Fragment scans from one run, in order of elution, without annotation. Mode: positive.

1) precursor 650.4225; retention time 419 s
85.1032:0.12 89.0621:0.66 121.0675:0.31 133.0895:1.00 144.0811:0.31 147.0848:0.22 149.1005:0.16 165.0955:0.16 166.0954:0.21 177.1173:0.53 221.1445:0.18 247.2127:0.81 248.2154:0.14 291.2405:0.48 292.2437:0.15 337.1140:0.45 363.1864:0.15 407.2151:0.40 451.2436:0.39 495.2705:0.30 625.3725:0.12 647.3911:0.15

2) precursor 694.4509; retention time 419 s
85.1041:0.14 89.0620:0.65 121.0680:0.31 133.0898:1.00 144.0811:0.32 147.0846:0.22 149.0990:0.17 163.1170:0.13 165.0957:0.16 166.0960:0.21 177.1172:0.49 188.1100:0.14 221.1462:0.15 247.2128:0.69 291.2405:0.59 407.2159:0.31 451.2422:0.33 495.2690:0.26 669.3988:0.26 669.9019:0.17 691.4172:0.26 691.9198:0.17

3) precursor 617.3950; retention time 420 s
89.0621:0.06 102.0707:0.02 121.0682:0.05 124.0844:0.02 133.0899:0.10 144.0808:0.02 147.0849:0.02 165.0958:0.03 166.0951:0.01 177.1171:0.05 247.2128:0.07 291.2398:0.03 407.2146:0.02 451.2421:0.02 478.0007:0.01 495.2689:0.01 540.0194:0.04 614.3777:0.14 614.8802:0.10 615.3823:0.05 615.8845:0.01 617.3871:1.00

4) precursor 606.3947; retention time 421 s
85.1036:0.14 89.0621:0.72 121.0679:0.48 133.0894:1.00 144.0811:0.32 147.0853:0.24 149.0997:0.15 165.0962:0.28 166.0952:0.21 177.1167:0.45 221.1446:0.12 247.2121:0.79 248.2172:0.14 291.2395:0.49 363.1879:0.19 407.2147:0.41 451.2411:0.51 452.2443:0.13 495.2724:0.30 539.2955:0.16 581.3425:0.14 603.3582:0.13

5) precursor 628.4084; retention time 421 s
87.0466:0.14 89.0624:0.65 121.0677:0.32 133.0893:1.00 144.0817:0.27 147.0836:0.19 149.1002:0.18 165.0950:0.20 166.0952:0.18 177.1175:0.50 221.1427:0.15 247.2126:0.69 291.2397:0.43 337.1131:0.22 371.2213:0.16 407.2149:0.39 451.2407:0.45 452.2458:0.15 495.2706:0.26 603.8591:0.15 625.3792:0.24 625.8788:0.13

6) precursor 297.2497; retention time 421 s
67.0555:0.06 79.0563:0.07 81.0720:0.29 91.0574:0.06 93.0727:0.09 95.0879:0.36 107.0885:0.08 109.1039:0.22 119.0889:0.05 121.1040:0.08 123.1207:0.05 127.1151:0.06 135.1200:0.12 137.1367:0.05 149.1370:0.05 153.1315:0.05 155.1469:0.27 169.1271:1.00 170.1314:0.06 181.1649:0.05 251.2443:0.05 279.2387:0.05

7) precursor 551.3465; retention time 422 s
85.1030:0.01 89.0620:0.07 102.0693:0.01 121.0678:0.07 133.0890:0.07 135.0840:0.01 144.0804:0.02 147.0841:0.02 163.1160:0.01 165.0951:0.03 166.0957:0.01 177.1171:0.04 247.2121:0.06 291.2397:0.02 407.2141:0.02 451.2410:0.02 495.2676:0.01 548.3354:0.13 548.8375:0.11 549.3383:0.07 549.8419:0.01 551.3447:1.00

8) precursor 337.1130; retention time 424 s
105.0357:0.21 151.1003:0.04 163.0803:0.10 183.1417:0.08 197.0187:0.04 203.0634:0.05 335.1996:0.14 337.1136:1.00

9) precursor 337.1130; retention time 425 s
105.0352:0.18 107.0888:0.05 135.1199:0.07 149.0635:0.07 163.0820:0.05 169.1633:0.06 179.0044:0.06 183.1410:0.06 203.0656:0.15 221.0717:0.06 231.1010:0.05 251.2425:0.07 273.1101:0.09 296.2670:0.07 335.1974:0.18 337.1132:1.00

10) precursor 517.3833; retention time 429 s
71.0888:0.01 89.0624:0.06 121.0685:0.03 124.0862:0.01 133.0899:0.06 165.0956:0.01 177.1174:0.02 221.1423:0.01 227.1366:0.01 245.1459:0.01 247.2137:0.01 251.0911:0.01 265.1790:0.01 291.2403:0.01 333.1915:0.01 449.1794:0.01 451.2397:0.01 494.3304:0.01 514.8370:0.01 515.3287:0.02 515.3740:0.02 517.3867:1.00

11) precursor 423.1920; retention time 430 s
89.0630:0.03 105.0367:0.02 121.1019:0.01 133.0919:0.02 153.0029:0.02 163.0802:0.02 180.9945:0.05 301.1512:0.34 302.1527:0.05 335.1914:0.01 353.2135:0.04 371.2239:0.07 420.2933:0.38 421.2979:0.11 423.1920:1.00

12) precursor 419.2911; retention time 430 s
81.0733:0.01 89.0635:0.01 95.0901:0.01 105.0373:0.05 109.1062:0.01 127.0406:0.01 133.0904:0.01 142.0645:0.01 151.0074:0.01 155.0749:0.01 163.0575:0.01 163.0809:0.07 164.0846:0.01 180.9967:0.01 199.1016:0.01 293.1472:0.03 301.1506:0.04 353.2102:0.01 371.2233:0.03 372.2253:0.01 419.2914:1.00

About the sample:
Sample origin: Homo sapiens
Instrument: maXis
Preparation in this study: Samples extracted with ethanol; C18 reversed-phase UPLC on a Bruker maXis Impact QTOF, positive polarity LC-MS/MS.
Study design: Untargeted metabolomics of late preterm infants sampled at three body sites: skin, oral cavity and stool. The design compares the metabolite profiles of the body sites, with solvent and swab blanks and standard mixes as controls.
Material: oral cavity swab
Method: C18 RP-UPLC maXis Impact positive mode
Clinical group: healthy late preterm infant
Keywords: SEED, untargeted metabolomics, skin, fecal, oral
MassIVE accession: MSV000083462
